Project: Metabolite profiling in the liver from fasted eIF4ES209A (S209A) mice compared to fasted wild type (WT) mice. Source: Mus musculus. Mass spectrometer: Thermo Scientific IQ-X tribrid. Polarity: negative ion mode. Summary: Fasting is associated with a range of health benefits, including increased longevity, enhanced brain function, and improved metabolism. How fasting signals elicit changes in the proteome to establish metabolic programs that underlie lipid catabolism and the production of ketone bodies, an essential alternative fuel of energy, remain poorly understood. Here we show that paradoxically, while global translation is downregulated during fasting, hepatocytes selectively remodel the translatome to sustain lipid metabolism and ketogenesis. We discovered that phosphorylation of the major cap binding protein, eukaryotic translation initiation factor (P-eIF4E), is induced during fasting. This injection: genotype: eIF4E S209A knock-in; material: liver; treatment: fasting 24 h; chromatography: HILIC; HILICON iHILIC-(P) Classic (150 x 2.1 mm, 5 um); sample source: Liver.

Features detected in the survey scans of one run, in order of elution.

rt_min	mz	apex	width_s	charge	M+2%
4.12	174.077	1.4e4	14	-	-
4.12	94.030	1.4e4	21	-	-
4.12	518.218	1.4e4	39	-	-
4.12	177.041	1.4e4	21	-	-
4.14	240.124	1.7e5	9	1	-
4.14	324.094	1.7e5	9	1	-
4.14	404.132	1.6e5	6	1	-
4.14	866.556	1.6e5	9	1	27
4.14	818.556	1.4e5	12	1	18
4.14	137.036	1.0e5	11	-	-
4.14	762.509	9.8e4	12	1	20
4.14	842.556	9.8e4	14	1	30
4.14	146.046	8.5e4	8	-	-
4.14	452.279	7.6e4	12	1	-
4.14	159.030	6.4e4	9	-	-
4.14	217.083	6.0e4	9	-	-
4.14	136.552	5.8e4	9	-	-
4.14	115.040	5.6e4	12	-	-
4.14	282.135	5.2e4	10	-	-
4.14	223.046	5.0e4	7	-	-
4.14	229.083	5.0e4	11	-	-
4.14	117.019	4.0e4	20	-	-
4.14	584.358	3.6e4	17	1	-
4.14	816.540	3.1e4	11	1	-
4.14	480.310	3.1e4	17	1	-
4.14	171.103	2.8e4	17	-	-
4.14	84.046	2.8e4	8	-	-
4.14	478.294	2.8e4	17	-	-
4.14	145.062	2.5e4	9	-	-
4.14	840.540	2.4e4	11	-	-
4.14	86.025	2.4e4	12	-	-
4.14	738.508	2.2e4	12	1	-
4.14	127.897	2.2e4	24	-	-
4.14	892.571	2.1e4	9	-	-
4.14	437.268	1.9e4	15	-	-
4.14	367.046	1.8e4	12	-	-
4.14	788.524	1.7e4	20	-	-
4.14	846.585	1.6e4	9	-	-
4.14	269.078	1.6e4	7	-	-
4.14	789.528	1.5e4	9	-	-
